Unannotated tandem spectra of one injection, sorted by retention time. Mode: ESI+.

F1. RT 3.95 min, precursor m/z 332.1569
++++ (> 60 %):
149.059
+++ (25–60 %):
105.033
++ (5–25 %):
150.064	106.036
+ (≤ 5 %):
309.881	271.823	148.972

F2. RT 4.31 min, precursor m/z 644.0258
++++ (> 60 %):
149.056
+++ (25–60 %):
603.018	627.799	237.964	265.257	475.708	340.894	582.008	211.076	602.024	500.907	539.729

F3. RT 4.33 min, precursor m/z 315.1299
++++ (> 60 %):
149.059
+++ (25–60 %):
105.034
++ (5–25 %):
150.063	106.034
+ (≤ 5 %):
182.987	205.867	151.074	273.876	223.024

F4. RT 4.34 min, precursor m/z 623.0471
++++ (> 60 %):
540.006
+++ (25–60 %):
477.990	558.017
++ (5–25 %):
475.994	393.971	455.987	413.978	415.971	331.953	541.009	289.942	351.961	457.983
+ (≤ 5 %):
269.935	353.956	125.991	395.968	478.988

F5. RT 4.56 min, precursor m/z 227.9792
++++ (> 60 %):
202.968
+++ (25–60 %):
212.951	166.945
++ (5–25 %):
194.939	184.955	204.943	130.924	180.927	203.974	132.940	158.936	168.924	167.916	164.949	150.950	106.037	148.936	174.900	185.955	186.939	204.978	141.100	176.943	203.940	182.956	215.020	185.929	209.967

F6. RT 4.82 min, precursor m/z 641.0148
++++ (> 60 %):
602.027
+++ (25–60 %):
246.067	637.966

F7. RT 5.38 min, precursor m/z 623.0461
++++ (> 60 %):
540.006
+++ (25–60 %):
477.989	558.017
++ (5–25 %):
475.993	393.971	455.987	413.976	541.012	415.974	351.961	331.954	457.982	289.941	478.987
+ (≤ 5 %):
353.958	373.965

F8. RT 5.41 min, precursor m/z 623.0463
++++ (> 60 %):
540.006
+++ (25–60 %):
477.988	558.018
++ (5–25 %):
393.970	475.995	413.978	455.988	415.973	541.008	331.954	351.960	289.942	457.984	353.953	478.991	287.947
+ (≤ 5 %):
373.964	411.982

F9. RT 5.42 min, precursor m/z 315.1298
++++ (> 60 %):
149.059
+++ (25–60 %):
105.031
++ (5–25 %):
150.062
+ (≤ 5 %):
233.007	149.105	215.023	277.142	161.098	262.971	106.032

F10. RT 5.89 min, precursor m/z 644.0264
++++ (> 60 %):
149.061
+++ (25–60 %):
546.920	233.083	493.887	479.153	502.954

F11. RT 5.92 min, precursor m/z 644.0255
++++ (> 60 %):
149.057
+++ (25–60 %):
602.030	386.056	561.991	600.335	458.939	561.184	150.061

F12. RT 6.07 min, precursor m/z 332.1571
++++ (> 60 %):
149.059
+++ (25–60 %):
105.033
++ (5–25 %):
150.061
+ (≤ 5 %):
106.037	149.033	149.141

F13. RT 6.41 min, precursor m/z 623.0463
++++ (> 60 %):
540.005
+++ (25–60 %):
477.986	558.017
++ (5–25 %):
393.969	475.992	455.985	331.954	415.974	541.008	413.976	351.960	329.957	478.990	289.942	457.982
+ (≤ 5 %):
125.992	287.946	291.936	311.948	333.948	245.936

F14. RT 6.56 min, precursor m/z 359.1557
++++ (> 60 %):
163.073
+++ (25–60 %):
105.032
++ (5–25 %):
106.031	149.058	164.073	329.214	342.240	135.079	303.107	150.059	160.975	292.870	311.884	260.966	293.824	244.923

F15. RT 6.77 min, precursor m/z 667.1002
++++ (> 60 %):
622.028
++ (5–25 %):
623.029	540.009
+ (≤ 5 %):
624.018	373.967	498.879	558.004	235.055	391.973	595.861	186.958	128.931	393.939	541.002	621.326	477.999	413.983	408.837	621.894

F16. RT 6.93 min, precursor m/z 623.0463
++++ (> 60 %):
540.006
+++ (25–60 %):
477.989	558.018
++ (5–25 %):
393.972	475.993	455.990	415.972	413.978	331.954	541.009	351.960	373.963	289.944	457.983	287.947
+ (≤ 5 %):
395.967	478.991	329.958	559.014	269.936	333.951

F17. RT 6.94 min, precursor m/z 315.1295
++++ (> 60 %):
149.059	105.034
+++ (25–60 %):
150.062
++ (5–25 %):
106.035	95.052	298.908	254.922	291.858	217.128
+ (≤ 5 %):
256.921	275.887

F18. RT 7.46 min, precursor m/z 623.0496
++++ (> 60 %):
540.002
+++ (25–60 %):
477.987	558.015	393.968
++ (5–25 %):
475.989	455.985	413.973	415.968	331.952	541.004	351.960	289.940	353.953	373.961	287.945	329.955	457.978	333.948
+ (≤ 5 %):
125.991	478.986	349.962	290.923	416.959	269.935	559.014

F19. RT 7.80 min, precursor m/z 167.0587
++++ (> 60 %):
151.026	133.011
++ (5–25 %):
123.082	152.024	111.009	117.063	126.053	115.002	117.013	150.039	96.078	157.011

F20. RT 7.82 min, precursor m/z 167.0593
++++ (> 60 %):
151.023
+++ (25–60 %):
133.012
++ (5–25 %):
152.028	158.001	153.016	103.954	123.070	114.993	148.990	98.999	150.953	99.957	120.082

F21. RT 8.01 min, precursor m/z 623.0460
++++ (> 60 %):
540.006
+++ (25–60 %):
477.990	558.017
++ (5–25 %):
475.994	455.988	393.971	413.976	415.973	331.954	351.960	541.009	457.985	289.941
+ (≤ 5 %):
353.955	329.957	373.965	311.945	349.965	478.989	333.951

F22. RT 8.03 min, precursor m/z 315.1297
++++ (> 60 %):
149.059
+++ (25–60 %):
105.034
++ (5–25 %):
150.062
+ (≤ 5 %):
106.038	225.865	120.081	102.089	294.869	104.936	194.116	139.011	209.133	193.110	195.030	225.042	123.121	202.978	193.130	251.978

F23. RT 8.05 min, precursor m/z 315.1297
++++ (> 60 %):
149.061
+++ (25–60 %):
105.035
++ (5–25 %):
150.061	106.037
+ (≤ 5 %):
202.971	163.080	191.951	218.990	229.937	273.155	128.897	206.032	149.027	163.110	110.074	173.055	238.091	241.912	214.912	293.078	207.023	259.054	255.001	191.933

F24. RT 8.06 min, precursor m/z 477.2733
++++ (> 60 %):
432.204
+++ (25–60 %):
294.167
++ (5–25 %):
386.194	433.206	276.157	339.226	475.246	266.171	414.189	191.136	387.197	153.121	191.105	430.187	154.123	246.001	431.167	242.991
+ (≤ 5 %):
434.176	154.038	295.171	340.245	220.132	295.008	224.981	330.054	434.215	329.020

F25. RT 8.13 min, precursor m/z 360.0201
++++ (> 60 %):
163.075	105.033
++ (5–25 %):
149.057	163.108	269.875	162.914	149.024	297.042	298.162	188.957	297.991	223.086	290.962	272.920	217.125
+ (≤ 5 %):
296.096	316.888	329.002	341.802	165.084	289.027	155.070	320.993

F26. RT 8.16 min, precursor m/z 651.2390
++++ (> 60 %):
337.105
+++ (25–60 %):
244.127
++ (5–25 %):
338.101	213.162	310.209	185.166	245.135	622.038	169.128
+ (≤ 5 %):
602.012	199.128	157.098	339.116	466.895	453.307	409.275	253.016	227.106	342.888	432.894	596.857	247.040	574.842	244.006	403.924	402.992	378.399	468.951

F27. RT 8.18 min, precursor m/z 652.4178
++++ (> 60 %):
337.104
+++ (25–60 %):
244.128
++ (5–25 %):
338.106	310.208	213.161	169.134	440.254	519.062
+ (≤ 5 %):
130.052	602.028	559.934	249.987	475.993	194.936	500.305	365.116	150.063	331.140	197.126	479.811	394.860	153.140	352.056	198.128	285.025	147.074	345.822	332.138

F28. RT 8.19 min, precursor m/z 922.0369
++++ (> 60 %):
680.497	750.912	605.980	622.032	210.047	287.045	241.157	816.883	163.078	269.926	531.804	644.013	782.908	177.046	633.430	173.085	532.883	682.971	791.641	657.418	667.626	299.133	334.813

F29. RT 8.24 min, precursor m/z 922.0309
++++ (> 60 %):
622.027	677.972
+++ (25–60 %):
620.773	535.930	389.077	595.951	775.347	770.693	397.149	526.315	229.057	299.142	641.122	299.975	623.047	741.978	405.009	826.904	730.697	252.122	645.851	298.180	501.185	918.815	608.934	778.108	283.022	490.774

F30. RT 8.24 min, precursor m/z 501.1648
++++ (> 60 %):
245.120	313.095	317.085	171.058	138.063	265.884
+++ (25–60 %):
158.999	191.157	351.046	322.025	120.080	168.101	316.144	292.984	311.104	206.075	216.928	289.197	334.255	369.868	179.070	453.197	355.063	204.119	413.107	321.186	111.043	492.720

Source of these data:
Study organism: Colostethus panamansis
Mass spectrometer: maXis
Sample: medium: R2A broth; extract: ethyl acetate; setting: ventral skin
Study: 3D molecular cartography of the Panamanian rocket frog Colostethus panamansis (Dendrobatidae)
Repository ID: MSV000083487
